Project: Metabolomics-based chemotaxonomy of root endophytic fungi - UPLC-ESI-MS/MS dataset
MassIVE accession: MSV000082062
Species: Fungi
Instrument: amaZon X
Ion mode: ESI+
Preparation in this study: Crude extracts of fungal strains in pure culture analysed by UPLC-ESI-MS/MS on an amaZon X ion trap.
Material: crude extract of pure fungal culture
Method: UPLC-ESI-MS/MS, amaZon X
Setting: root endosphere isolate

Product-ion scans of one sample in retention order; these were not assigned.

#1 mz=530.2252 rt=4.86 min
| mass/charge | Abundance |
| ---: | ---: |
| 513.007 | 792 |
| 512.051 | 865 |
| 495.051 | 201 |
| 494.016 | 696 |
| 479.019 | 461 |
| 473.003 | 161 |
| 472.006 | 605 |
| 456.008 | 184 |
| 454.996 | 773 |
| 454.026 | 242 |
| 439.043 | 188 |
| 415.981 | 204 |
| 414.980 | 1000 |
| 278.954 | 144 |

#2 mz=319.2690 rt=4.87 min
| mass/charge | Abundance |
| ---: | ---: |
| 301.068 | 189 |
| 284.066 | 153 |
| 283.065 | 1000 |
| 259.057 | 164 |
| 255.080 | 199 |
| 242.989 | 84 |
| 242.061 | 96 |
| 241.066 | 575 |
| 225.018 | 167 |
| 217.064 | 266 |
| 213.097 | 99 |
| 199.053 | 403 |
| 175.029 | 93 |
| 173.069 | 84 |

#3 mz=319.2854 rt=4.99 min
| mass/charge | Abundance |
| ---: | ---: |
| 301.082 | 357 |
| 284.088 | 105 |
| 283.063 | 1000 |
| 259.108 | 204 |
| 257.112 | 111 |
| 255.134 | 205 |
| 242.987 | 111 |
| 241.078 | 698 |
| 227.103 | 97 |
| 225.018 | 133 |
| 217.055 | 214 |
| 199.041 | 377 |
| 175.086 | 114 |
| 171.075 | 94 |

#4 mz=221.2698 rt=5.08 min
| mass/charge | Abundance |
| ---: | ---: |
| 193.145 | 239 |
| 191.072 | 508 |
| 179.105 | 178 |
| 175.115 | 70 |
| 164.990 | 97 |
| 163.093 | 188 |
| 160.897 | 60 |
| 159.051 | 63 |
| 137.075 | 77 |
| 127.115 | 354 |
| 111.107 | 1000 |

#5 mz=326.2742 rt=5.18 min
| mass/charge | Abundance |
| ---: | ---: |
| 292.088 | 136 |
| 291.069 | 1000 |
| 274.126 | 151 |
| 273.061 | 924 |
| 255.077 | 272 |
| 247.117 | 60 |
| 246.078 | 99 |
| 245.081 | 488 |
| 229.061 | 57 |
| 228.020 | 73 |
| 227.092 | 445 |
| 213.046 | 69 |
| 209.001 | 69 |
| 181.072 | 57 |

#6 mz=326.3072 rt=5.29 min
| mass/charge | Abundance |
| ---: | ---: |
| 309.057 | 118 |
| 292.081 | 132 |
| 291.043 | 831 |
| 274.081 | 213 |
| 273.072 | 1000 |
| 263.116 | 98 |
| 255.092 | 165 |
| 247.108 | 102 |
| 246.141 | 65 |
| 245.129 | 374 |
| 231.104 | 61 |
| 229.131 | 83 |
| 227.089 | 354 |
| 163.073 | 217 |

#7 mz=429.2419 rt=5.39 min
| mass/charge | Abundance |
| ---: | ---: |
| 411.037 | 159 |
| 410.122 | 45 |
| 238.035 | 108 |
| 237.049 | 1000 |
| 219.051 | 69 |

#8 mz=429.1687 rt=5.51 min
| mass/charge | Abundance |
| ---: | ---: |
| 412.126 | 111 |
| 411.064 | 374 |
| 410.119 | 167 |
| 409.082 | 132 |
| 393.104 | 46 |
| 383.015 | 49 |
| 238.032 | 91 |
| 237.020 | 1000 |
| 236.057 | 89 |
| 235.046 | 213 |
| 219.049 | 99 |

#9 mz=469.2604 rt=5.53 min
| mass/charge | Abundance |
| ---: | ---: |
| 451.140 | 124 |
| 425.120 | 42 |
| 261.049 | 83 |
| 259.998 | 110 |
| 259.009 | 1000 |
| 257.994 | 42 |
| 257.025 | 50 |

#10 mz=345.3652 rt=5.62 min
| mass/charge | Abundance |
| ---: | ---: |
| 328.053 | 278 |
| 327.034 | 1000 |
| 309.086 | 230 |
| 302.036 | 161 |
| 301.031 | 941 |
| 299.058 | 304 |
| 284.044 | 133 |
| 283.034 | 399 |
| 245.032 | 93 |
| 205.074 | 119 |
| 181.061 | 181 |
| 163.019 | 69 |
| 121.041 | 92 |
| 109.056 | 77 |

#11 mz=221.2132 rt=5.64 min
| mass/charge | Abundance |
| ---: | ---: |
| 201.084 | 224 |
| 193.116 | 464 |
| 191.067 | 258 |
| 177.042 | 118 |
| 175.031 | 254 |
| 163.059 | 225 |
| 161.095 | 181 |
| 153.094 | 110 |
| 151.026 | 128 |
| 137.150 | 268 |
| 135.072 | 208 |
| 119.082 | 155 |
| 112.130 | 198 |
| 111.085 | 1000 |

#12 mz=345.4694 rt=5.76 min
| mass/charge | Abundance |
| ---: | ---: |
| 328.054 | 93 |
| 327.057 | 953 |
| 326.167 | 181 |
| 309.091 | 177 |
| 302.052 | 92 |
| 301.040 | 774 |
| 299.062 | 304 |
| 284.985 | 105 |
| 283.077 | 286 |
| 281.038 | 147 |
| 233.012 | 1000 |
| 231.069 | 822 |
| 215.030 | 257 |
| 147.040 | 105 |
